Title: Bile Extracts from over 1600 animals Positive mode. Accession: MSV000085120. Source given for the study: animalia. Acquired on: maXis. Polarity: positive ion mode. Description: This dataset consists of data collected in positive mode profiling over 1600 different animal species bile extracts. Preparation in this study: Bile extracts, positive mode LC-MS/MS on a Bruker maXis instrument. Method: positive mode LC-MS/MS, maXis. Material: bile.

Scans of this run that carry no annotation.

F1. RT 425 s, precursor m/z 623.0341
267.9413 4.3%
287.9444 7.9%
289.9455 8.4%
290.9276 4.5%
291.9363 7.3%
309.9516 4.4%
331.9090 4.6%
331.9576 8.4%
333.9410 4.4%
335.1261 4.9%
349.9618 4.7%
351.9575 9.8%
353.9543 5.6%
393.9723 26.4%
395.9547 6.3%
413.9702 16.6%
415.9658 15.4%
455.9893 18.6%
457.9919 6.8%
475.9951 26.6%
477.9877 42.1%
478.9883 10.2%
493.9958 4.5%
540.0077 100.0%
541.0134 14.0%
558.0189 28.9%
559.0140 7.1%
623.0325 77.3%

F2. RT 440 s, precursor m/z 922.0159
138.1275 5.7%
146.9659 5.9%
187.1444 5.1%
200.9205 5.4%
208.8849 5.1%
226.9506 5.1%
388.0514 5.3%
510.2978 4.9%
725.5512 5.4%
808.5529 5.0%
922.0176 100.0%

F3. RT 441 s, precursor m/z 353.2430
98.9838 72.4%
100.9869 7.2%
133.0975 5.4%
184.0739 100.0%
185.0728 11.6%
186.0521 5.2%
204.1804 5.4%
218.8625 5.2%
226.9588 5.2%
236.2363 7.1%
237.2249 5.5%
264.2708 34.2%
265.2625 7.2%

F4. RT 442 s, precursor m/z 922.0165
117.0832 5.6%
135.0005 7.3%
149.0263 13.3%
158.9639 5.3%
170.9955 5.7%
178.0821 5.8%
184.0758 7.7%
200.9487 9.6%
349.2167 6.0%
449.1464 16.6%
450.1691 7.7%
479.3353 5.5%
555.1486 6.1%
599.4892 10.2%
725.5587 6.2%
789.9901 6.5%
922.0146 100.0%

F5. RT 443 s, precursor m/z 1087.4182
104.1132 1.5%
135.0066 2.6%
149.0231 33.0%
150.0303 3.6%
151.0149 1.3%
167.0323 1.3%
184.0710 1.5%
203.0836 1.4%
205.0858 4.9%
245.0677 3.6%
246.0799 2.0%
259.1450 1.3%
301.1454 12.3%
302.1406 1.6%
313.2105 1.8%
358.0492 1.3%
449.0508 3.4%
449.1564 100.0%
450.0688 3.2%
450.1569 24.5%
451.1506 4.8%
452.1519 1.5%
553.2504 2.0%
555.0604 2.3%
555.1970 50.6%
556.0756 2.5%
556.2056 17.7%
557.1989 4.4%

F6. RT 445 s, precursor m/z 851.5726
119.0942 2.5%
135.0014 3.0%
146.9883 2.5%
150.0248 1.9%
186.0810 3.0%
283.2672 3.3%
355.3201 2.3%
395.1879 2.0%
479.1467 2.1%
593.2598 2.0%
679.4153 2.1%
723.4883 2.1%
723.5421 2.4%
807.9975 2.8%
851.5752 100.0%

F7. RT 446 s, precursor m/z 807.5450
98.9826 1.0%
135.0003 1.2%
144.0751 0.9%
146.9746 1.3%
149.0529 1.2%
184.0716 8.6%
226.9534 1.2%
233.0339 0.9%
270.9734 1.3%
285.2764 1.3%
291.0990 1.0%
321.1371 1.0%
342.7556 1.1%
367.1830 1.0%
390.9576 0.9%
421.2003 1.5%
421.2372 1.5%
439.1318 1.1%
467.2083 1.0%
481.2217 1.1%
603.5341 1.8%
625.5221 1.1%
749.5019 2.0%
807.5453 100.0%

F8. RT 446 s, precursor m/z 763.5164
124.9968 2.2%
184.0732 84.5%
185.0307 0.9%
185.0767 6.3%
186.0789 1.4%
284.2627 1.0%
321.1163 1.0%
326.2642 0.9%
335.1267 0.9%
354.1333 0.9%
357.0086 1.0%
421.2249 1.0%
760.5969 1.8%
761.5885 2.4%
763.5173 100.0%

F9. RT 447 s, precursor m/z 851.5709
184.0730 10.4%
229.1415 5.5%
242.9516 5.8%
283.2542 6.6%
289.0100 5.4%
329.0426 7.1%
362.8805 5.5%
385.1926 7.6%
542.4915 10.3%
782.5461 5.5%
851.5695 100.0%

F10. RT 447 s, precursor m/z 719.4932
184.0732 10.6%
282.2520 0.6%
719.4901 100.0%

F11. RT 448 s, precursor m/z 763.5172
124.9962 1.6%
134.9971 1.0%
184.0733 96.6%
185.0568 3.0%
185.0800 8.8%
186.0776 1.3%
284.2523 1.2%
309.1185 1.3%
395.2213 1.0%
421.1918 1.4%
421.2281 1.8%
422.2293 1.6%
504.3419 1.0%
760.5848 1.6%
761.6008 1.8%
763.5198 100.0%

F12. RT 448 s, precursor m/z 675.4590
98.9838 0.7%
184.0783 0.9%
200.9448 0.7%
214.0652 0.6%
264.1107 0.5%
284.2724 0.5%
285.2650 0.8%
335.1192 0.9%
347.2402 0.5%
365.1387 1.8%
369.1809 0.7%
417.0919 0.5%
672.5783 0.6%
675.4655 100.0%

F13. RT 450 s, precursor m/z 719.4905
124.9993 1.9%
162.0490 2.1%
184.0076 2.1%
184.0749 61.6%
185.0552 2.6%
185.0781 6.0%
191.1341 1.4%
206.8815 2.2%
282.2773 1.7%
283.2693 1.5%
301.1913 2.5%
305.2087 1.3%
335.1336 1.3%
406.1916 1.7%
421.2449 1.6%
461.2641 1.3%
717.5918 1.5%
719.4929 100.0%

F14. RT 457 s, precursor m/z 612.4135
117.0919 5.5%
121.1035 3.0%
200.9457 3.8%
225.0768 3.0%
226.9541 2.9%
254.2344 3.3%
283.2401 3.1%
283.2644 3.5%
301.1389 3.3%
327.1457 3.5%
327.2277 100.0%
328.2298 34.4%
329.2269 5.3%
333.2747 5.4%
335.0994 5.4%
368.3568 2.9%
393.3564 2.9%
395.2236 6.2%
396.2311 2.9%
421.2464 3.7%
559.2890 2.9%
610.3868 3.6%
610.5510 3.1%

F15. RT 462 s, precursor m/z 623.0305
245.9403 5.0%
264.2710 7.8%
269.9375 5.5%
289.9445 10.0%
291.9430 5.6%
292.9290 6.7%
331.9511 15.5%
333.9459 7.8%
351.9609 10.7%
353.9529 5.4%
373.9686 4.9%
393.9727 21.7%
394.9729 5.6%
395.9619 7.5%
413.9805 13.1%
415.9702 16.8%
416.9592 8.0%
455.9825 16.8%
457.9830 7.3%
475.9391 9.4%
475.9854 24.2%
477.9855 45.2%
478.9799 5.6%
539.9007 5.4%
540.0068 100.0%
541.0012 17.6%
558.0158 33.3%
623.0339 77.4%

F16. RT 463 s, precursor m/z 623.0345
125.9889 6.6%
247.9329 7.0%
269.9350 8.4%
287.9474 7.5%
289.9415 11.4%
291.9396 7.7%
311.9435 5.5%
331.9514 14.4%
333.9464 7.3%
351.9580 11.6%
353.9606 5.6%
354.9229 5.0%
373.9594 6.2%
391.9653 4.8%
393.9616 23.6%
395.9702 6.4%
411.9744 5.4%
413.9712 24.2%
415.9712 19.9%
455.9876 14.8%
457.9900 7.6%
475.9900 18.6%
477.9858 49.3%
478.9843 6.8%
540.0063 100.0%
541.0060 11.7%
558.0201 39.2%
623.0302 85.7%

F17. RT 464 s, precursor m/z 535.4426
134.9972 8.1%
135.1093 3.2%
188.9285 3.7%
243.1249 4.1%
359.1416 3.9%
369.3046 3.4%
373.0895 4.4%
421.2281 3.2%
461.2362 3.4%
535.4440 100.0%

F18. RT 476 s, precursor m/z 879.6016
123.0604 4.2%
135.0162 4.3%
158.9662 5.5%
265.2720 4.8%
312.2885 6.3%
325.1998 5.3%
327.0464 4.7%
336.9176 5.7%
366.1273 4.2%
380.9601 4.8%
406.9625 3.9%
421.2055 7.9%
421.2433 20.8%
422.2383 5.5%
474.9118 4.4%
505.2266 4.0%
518.9404 4.1%
557.5079 3.9%
563.1497 4.0%
698.4810 4.0%
877.5364 43.8%
877.5906 79.6%
879.6019 100.0%

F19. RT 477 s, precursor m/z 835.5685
95.0900 2.9%
134.9987 7.3%
146.9783 4.2%
158.9665 3.7%
184.0721 19.6%
200.9538 3.8%
226.9554 6.0%
241.1574 2.6%
261.9945 2.7%
294.9459 2.2%
312.3043 2.4%
348.9252 2.4%
365.1287 3.4%
370.8885 2.4%
421.1727 2.5%
620.7877 2.4%
626.5808 2.2%
644.8605 2.2%
652.5851 2.9%
654.6132 11.6%
655.6151 4.7%
776.6087 2.7%
778.5880 9.5%
782.5470 2.4%
831.2034 2.8%
833.3707 4.0%
833.5585 77.9%
835.5739 100.0%

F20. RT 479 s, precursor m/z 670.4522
135.0019 10.3%
158.9665 6.1%
186.0789 6.8%
192.9151 5.0%
200.9551 7.7%
226.9582 7.9%
233.1712 7.2%
282.2397 6.8%
312.0216 5.2%
312.2744 5.4%
335.0713 5.1%
335.1116 7.7%
388.8665 5.0%
390.2307 5.3%
421.2097 5.0%
601.1975 5.0%
626.4842 5.0%
650.6203 6.2%
668.5848 5.5%
668.6476 9.3%
670.4505 100.0%

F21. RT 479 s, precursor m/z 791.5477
125.0023 2.3%
184.0721 65.2%
185.0730 5.0%
186.0502 1.9%
191.0712 1.7%
202.9921 1.7%
260.9342 1.8%
264.2570 2.0%
265.2662 1.9%
303.0599 1.7%
352.2926 2.4%
390.8088 1.7%
421.1725 3.0%
450.3027 2.4%
462.4089 1.7%
473.7020 1.6%
542.4889 2.4%
543.4890 1.8%
604.5187 1.9%
605.5411 6.2%
606.5001 3.0%
734.5167 1.7%
789.3044 2.2%
789.5338 100.0%
791.5421 87.6%

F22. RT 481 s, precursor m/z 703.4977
124.9873 1.5%
184.0729 100.0%
185.0756 3.8%
186.0696 1.2%
301.1508 1.1%
329.2434 4.2%
645.4460 1.3%
703.4958 86.9%

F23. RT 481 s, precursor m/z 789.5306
98.9843 1.2%
120.9730 1.5%
146.9732 1.3%
161.1359 1.2%
184.0052 2.0%
184.0733 100.0%
185.0766 7.7%
186.0590 1.2%
186.0772 1.4%
205.0769 1.2%
227.2020 1.7%
261.1614 1.2%
264.2654 2.0%
284.2728 1.2%
329.2321 1.2%
339.1328 1.3%
341.2975 1.6%
345.1992 1.6%
421.2276 1.2%
503.3240 1.6%
603.4399 1.3%
604.5112 1.2%
605.5437 2.9%
786.5316 1.9%
786.5840 1.2%
787.5723 1.3%
789.5303 25.8%

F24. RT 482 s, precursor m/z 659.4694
163.1510 1.3%
184.8910 1.6%
223.1779 1.5%
233.1549 1.7%
252.8769 1.6%
264.2644 3.6%
301.1396 2.1%
313.1857 1.8%
329.2436 1.8%
331.2077 1.9%
656.4194 1.4%
659.4697 100.0%

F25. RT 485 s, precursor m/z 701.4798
135.0061 2.4%
158.9698 3.5%
171.1410 1.2%
184.0721 100.0%
185.0638 2.5%
185.0768 3.2%
202.9536 1.2%
226.9104 1.5%
226.9498 6.2%
264.2565 2.1%
300.0552 1.2%
356.3274 1.2%
422.2444 1.3%
430.3775 1.3%
502.2955 2.0%
701.4800 40.7%

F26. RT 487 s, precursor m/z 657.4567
158.9481 2.4%
170.9716 2.6%
200.9648 2.9%
216.9272 2.9%
395.2281 2.6%
481.3750 3.1%
657.4565 100.0%

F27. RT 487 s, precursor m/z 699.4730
135.0012 4.9%
158.9686 3.8%
184.0252 3.2%
184.0721 100.0%
185.0577 6.3%
200.9539 3.2%
226.9557 7.3%
244.9764 3.3%
301.1307 2.7%
325.1035 2.9%
421.2220 6.6%
436.2581 2.8%
448.9309 2.7%
697.4597 4.0%
699.4780 9.2%

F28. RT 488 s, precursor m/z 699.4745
135.0039 3.8%
184.0725 100.0%
185.0726 5.5%
214.0715 2.5%
226.9541 3.3%
395.2427 2.4%
421.2361 3.7%
422.2258 3.6%
514.4636 3.2%
695.5620 3.0%
696.5404 5.7%
699.4711 36.9%

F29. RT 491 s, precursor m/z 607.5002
104.1056 3.4%
135.0660 3.2%
158.9680 5.6%
200.9223 6.0%
200.9483 21.0%
212.8913 4.2%
236.9209 3.2%
270.9743 6.0%
280.9126 3.5%
283.0347 3.5%
283.2455 3.6%
355.0298 4.0%
445.9273 3.8%
501.4452 3.6%
605.4055 3.8%
607.4982 100.0%

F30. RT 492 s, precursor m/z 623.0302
226.9500 4.9%
247.9346 5.2%
274.9320 5.8%
287.9533 6.2%
289.9343 6.6%
290.0162 6.1%
290.9300 9.6%
309.9533 6.2%
329.9554 8.8%
331.9459 14.0%
351.9619 8.5%
353.9545 9.1%
371.9787 5.4%
393.9677 31.3%
411.9715 6.3%
413.9695 19.1%
415.9431 8.5%
415.9757 11.4%
455.9789 23.5%
457.9795 10.6%
475.9937 15.3%
477.9843 45.6%
478.9777 5.3%
540.0059 100.0%
541.0190 12.5%
542.0126 5.3%
558.0136 34.7%
623.0338 96.7%

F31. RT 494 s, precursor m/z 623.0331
208.9629 7.8%
226.9568 6.3%
248.9766 9.4%
265.9430 6.9%
269.9370 8.4%
288.9347 8.5%
289.9359 13.2%
290.9177 10.7%
291.9346 10.6%
292.9195 7.1%
329.9628 7.7%
331.9544 21.7%
333.9515 8.1%
351.9540 17.3%
353.9474 6.6%
393.9381 17.6%
393.9709 37.6%
413.9771 12.8%
415.9756 23.6%
455.9885 29.5%
457.9843 8.3%
475.9936 29.2%
476.9858 7.1%
477.9883 41.4%
540.0112 82.6%
541.0042 18.9%
558.0127 48.6%
623.0356 100.0%

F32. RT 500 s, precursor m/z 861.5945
135.0014 4.5%
146.9839 5.1%
158.9613 4.9%
174.9494 3.0%
184.0730 22.0%
200.9524 3.8%
205.1808 3.3%
207.0290 3.2%
226.9121 3.2%
226.9571 7.2%
252.2773 3.4%
264.2440 4.0%
264.2696 9.1%
270.9676 4.2%
282.2707 3.4%
283.2803 3.3%
344.1921 3.0%
352.8870 3.6%
388.8499 5.0%
420.8797 4.4%
421.2353 6.6%
422.2355 4.1%
502.4641 3.6%
520.4730 3.7%
666.4903 3.3%
694.5002 3.3%
795.5430 3.8%
861.5861 100.0%

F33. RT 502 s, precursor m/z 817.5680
98.9846 1.5%
124.9995 2.6%
146.9783 1.5%
161.1287 1.1%
184.0726 100.0%
185.0759 10.5%
186.0787 2.4%
226.9452 1.9%
270.9596 1.4%
421.2340 2.3%
480.8879 1.1%
570.5172 2.6%
571.5101 1.0%
694.5096 2.6%
753.5719 1.4%
753.6075 1.2%
817.5670 33.8%

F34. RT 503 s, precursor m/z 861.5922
101.0582 6.1%
147.1336 5.2%
158.9672 14.0%
184.0715 39.1%
200.9455 14.1%
216.9220 9.4%
264.2369 11.7%
264.2674 28.1%
265.2333 7.0%
265.2659 6.4%
270.9652 6.7%
271.9894 6.4%
282.2826 7.4%
352.8978 5.5%
421.2356 12.7%
426.9189 6.0%
520.5144 16.6%
521.5128 6.0%
625.4839 5.8%
632.8531 5.1%
658.8438 5.1%
669.5155 6.7%
695.4667 6.0%
743.5276 5.1%
861.5839 100.0%

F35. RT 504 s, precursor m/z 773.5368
124.9903 1.4%
147.9891 1.2%
158.9540 1.7%
158.9662 2.0%
184.0742 18.2%
185.0728 1.4%
200.9471 2.5%
226.9563 2.0%
242.9439 1.5%
272.1318 1.2%
336.8210 1.2%
339.2705 1.4%
362.2590 1.4%
362.9345 1.7%
366.9069 1.3%
378.8250 2.0%
385.1611 1.4%
459.2549 1.5%
488.3445 1.2%
504.8638 1.6%
573.3580 1.5%
588.8344 1.3%
629.5234 1.4%
705.4634 1.4%
753.6221 1.3%
770.5678 1.3%
771.5165 2.0%
773.5376 100.0%

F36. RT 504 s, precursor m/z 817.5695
146.9799 1.1%
184.0724 100.0%
185.0744 5.7%
186.0759 1.3%
200.9491 2.0%
226.9310 1.2%
270.9789 1.0%
413.2714 1.0%
421.2283 2.9%
422.2165 1.1%
570.5258 1.7%
694.4584 1.6%
694.5116 2.5%
753.5493 1.1%
753.5955 1.4%
815.6837 1.4%

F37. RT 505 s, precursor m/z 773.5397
125.0020 2.3%
184.0718 20.2%
216.9153 2.3%
226.9482 4.2%
264.2729 1.6%
270.9731 1.6%
274.8863 1.5%
292.9004 1.4%
339.2893 2.3%
362.9228 1.6%
364.8716 1.9%
368.8981 1.2%
421.2370 1.3%
422.1485 1.2%
507.3308 1.3%
509.2532 1.2%
525.0065 1.2%
582.5264 1.2%
597.4735 1.3%
771.1100 1.2%
771.4774 1.3%
771.5400 1.7%
773.5378 100.0%

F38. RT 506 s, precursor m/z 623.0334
125.9855 6.4%
187.9471 6.1%
212.9200 7.8%
248.9827 6.3%
289.9434 11.8%
331.9529 11.9%
333.9605 7.9%
351.9701 10.1%
353.9601 7.6%
354.9399 6.3%
373.9575 7.9%
391.9727 7.3%
393.9757 22.2%
395.9648 7.2%
413.9709 11.7%
415.9666 17.2%
455.9879 22.3%
457.9630 8.0%
457.9933 8.3%
458.9912 9.0%
475.9195 6.1%
476.0009 20.0%
477.9357 7.0%
477.9866 42.7%
540.0034 100.0%
541.0031 15.5%
558.0120 30.2%
623.0351 94.3%

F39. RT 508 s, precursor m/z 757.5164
146.9857 7.3%
184.0729 100.0%
185.0782 5.4%
186.0679 1.4%
226.9449 2.8%
352.8901 1.3%
421.2273 5.4%
422.2385 1.5%
441.3130 1.3%
486.2642 2.8%
551.4954 2.8%
552.5037 1.2%
570.5171 9.3%
571.5184 9.2%
572.4526 1.2%
572.5266 3.0%
573.4838 3.8%
694.5175 10.1%
695.5133 11.0%
696.5180 4.2%
697.4610 3.6%
698.4881 1.6%
753.5931 11.5%
754.4031 1.3%
754.5865 8.0%
755.5206 2.4%
755.5919 2.4%
757.5155 17.8%

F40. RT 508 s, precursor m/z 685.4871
101.0599 2.5%
109.0835 2.8%
146.9771 4.0%
162.9357 2.6%
184.0743 27.6%
203.1431 2.3%
216.9146 6.2%
226.9498 4.6%
250.2482 3.0%
289.1744 2.3%
296.9067 3.2%
306.2513 2.4%
411.2873 2.3%
421.2284 2.5%
422.2414 2.3%
423.2662 2.4%
432.8949 2.6%
685.4857 100.0%

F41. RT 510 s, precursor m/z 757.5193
117.0962 1.8%
146.9829 5.8%
184.0732 100.0%
185.0753 3.9%
186.1225 1.7%
226.9574 2.4%
337.1110 2.1%
421.2318 5.7%
551.5110 1.8%
570.5244 8.6%
571.5220 9.9%
572.5316 1.7%
573.4917 3.3%
694.4473 2.5%
694.5186 10.5%
695.4065 1.5%
695.5188 14.1%
696.4024 1.6%
696.5328 4.6%
697.4785 4.2%
698.4739 1.9%
753.5870 11.6%
754.4683 1.6%
754.5844 11.5%
755.4999 2.9%
755.5479 2.7%
755.6014 5.6%
757.5222 57.7%

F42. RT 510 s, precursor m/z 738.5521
109.0937 2.5%
125.0033 3.0%
134.9945 3.4%
175.0359 1.9%
184.0722 57.2%
185.0767 14.0%
186.0804 3.6%
200.9519 4.0%
208.0663 2.3%
216.8947 2.2%
226.9586 4.0%
244.9785 2.1%
260.9125 2.3%
264.8497 2.5%
270.9769 4.1%
285.8473 2.3%
357.7773 2.0%
400.1758 1.9%
421.2332 2.0%
423.2380 1.9%
554.4281 1.9%
680.5013 3.5%
736.4203 2.5%
738.5447 100.0%

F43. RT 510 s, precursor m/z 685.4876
135.0014 5.3%
161.1005 3.4%
176.0409 3.1%
184.0704 20.0%
184.8874 5.3%
200.9572 5.6%
216.9249 5.1%
218.9122 8.5%
226.9499 5.2%
242.8421 3.6%
325.2067 4.5%
396.2189 3.1%
421.2059 3.5%
423.2575 6.7%
506.2169 3.1%
543.4966 3.9%
685.4885 100.0%

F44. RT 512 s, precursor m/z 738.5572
95.0845 3.5%
117.0863 6.7%
124.9997 8.8%
135.0036 10.1%
158.9631 7.3%
163.1477 3.6%
184.0718 100.0%
185.0754 27.6%
186.0784 8.3%
190.1705 4.4%
200.9470 4.4%
206.8986 7.8%
215.1903 3.8%
216.9369 4.5%
218.9053 3.5%
247.1762 3.7%
269.9803 5.8%
270.9719 12.0%
298.2618 4.2%
321.1638 3.9%
342.7425 3.6%
421.2365 7.8%
465.2443 3.6%
477.9160 4.2%
682.5029 5.2%
708.8350 4.3%
734.5413 3.6%
738.5553 62.1%

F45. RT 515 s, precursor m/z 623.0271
200.9479 12.3%
216.9239 16.3%
226.9492 17.0%
269.9408 10.1%
287.9219 7.8%
289.9523 17.1%
291.9430 7.4%
311.9392 7.4%
331.9451 22.1%
333.9489 10.5%
351.9640 13.0%
352.9384 9.3%
373.9554 10.3%
393.9656 26.9%
413.9799 21.5%
415.9784 22.0%
416.9432 7.0%
416.9701 9.0%
455.9878 25.3%
476.0015 26.2%
477.9964 46.0%
478.9839 8.9%
493.9974 8.8%
540.0061 100.0%
541.0099 11.2%
558.0131 37.9%
621.4320 9.1%
623.0347 92.1%

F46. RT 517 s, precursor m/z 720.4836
135.0013 8.3%
145.1008 6.3%
158.9694 8.3%
184.0707 100.0%
185.0834 8.2%
186.0759 6.4%
200.9500 7.2%
216.9270 6.8%
226.9591 6.7%
239.2349 5.0%
242.9431 6.0%
244.9790 7.1%
265.2887 5.0%
282.2351 6.4%
287.1190 5.9%
301.1580 5.9%
304.7868 5.4%
310.9217 6.3%
319.0837 5.2%
441.2941 5.9%
448.9167 6.5%
556.5281 5.6%
577.5083 13.1%
658.6198 5.6%
659.4722 9.0%
659.5358 5.2%
661.4526 7.8%

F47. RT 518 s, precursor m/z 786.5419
117.0804 3.5%
146.9783 2.6%
164.9972 3.3%
184.0736 67.6%
185.0721 4.1%
365.1252 3.8%
421.2333 2.6%
446.8832 2.7%
486.2651 19.4%
487.2535 7.0%
504.2739 8.1%
522.2574 2.6%
599.4695 3.0%
599.5034 3.4%
600.5095 2.9%
605.5524 4.2%
658.6014 3.3%
659.6041 2.6%
723.5069 2.5%
753.5753 2.5%
768.5254 3.6%
782.5669 3.7%
783.4474 3.2%
783.5002 4.3%
783.5706 6.9%
784.4944 4.0%
784.5719 5.8%
786.5414 100.0%

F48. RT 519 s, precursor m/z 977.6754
124.1118 4.8%
158.9589 5.4%
184.8908 6.1%
226.9476 21.4%
227.1717 5.3%
228.1941 5.1%
243.2232 4.8%
264.2751 9.7%
270.9918 7.3%
299.0992 4.6%
336.9208 4.7%
410.9127 5.1%
415.1711 10.3%
421.2428 5.1%
451.2364 5.3%
471.2402 10.7%
527.3021 15.5%
528.3077 5.4%
565.2266 4.7%
581.2301 4.8%
604.9070 4.6%
637.2828 6.6%
694.3592 4.7%
757.5852 4.8%
781.5161 5.6%
919.5014 5.3%
975.5667 4.7%
977.6770 100.0%

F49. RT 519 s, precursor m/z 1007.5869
135.0049 5.7%
200.9525 3.5%
216.9669 3.3%
226.9517 8.9%
270.9594 3.6%
298.9345 3.6%
323.1504 4.5%
326.8839 4.1%
362.9146 3.4%
467.8033 3.6%
536.7311 3.0%
546.7711 4.1%
678.5039 3.2%
753.6220 4.2%
808.5145 4.1%
937.5982 4.4%
939.4254 6.3%
939.5936 100.0%
940.3425 5.4%
940.4067 7.2%
940.5963 48.5%
941.6104 20.5%
942.6126 8.2%
946.6302 3.1%
1004.6652 3.4%
1005.6292 6.6%
1005.6800 4.9%

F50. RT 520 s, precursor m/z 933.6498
120.0083 1.4%
135.0047 1.9%
146.9875 1.1%
158.9612 1.4%
162.0130 1.1%
184.0686 1.2%
200.9513 1.6%
205.1094 1.3%
216.9157 2.1%
226.9195 1.1%
226.9500 7.2%
227.2019 3.0%
228.2082 1.7%
231.1507 1.2%
256.8869 1.2%
259.1607 2.8%
336.9168 1.4%
352.3209 1.1%
408.2790 1.2%
421.2420 1.5%
446.1993 1.5%
471.2350 1.8%
527.3040 1.4%
570.5337 1.1%
675.3381 1.2%
756.5471 1.4%
873.5620 1.4%
933.6511 100.0%

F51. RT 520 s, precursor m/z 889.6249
134.9970 1.3%
137.0071 0.5%
146.9805 1.0%
216.9252 1.2%
226.9467 1.5%
227.1962 1.6%
228.2115 0.8%
242.9332 0.5%
270.9572 0.8%
335.2201 0.6%
352.8879 0.6%
370.8849 0.6%
420.8782 0.9%
446.8222 0.5%
549.1305 0.7%
571.5255 0.6%
694.5251 2.2%
695.5198 1.1%
721.4606 0.6%
752.5038 0.5%
753.5833 3.2%
754.5850 0.9%
831.5569 0.6%
833.5598 0.6%
889.6188 100.0%
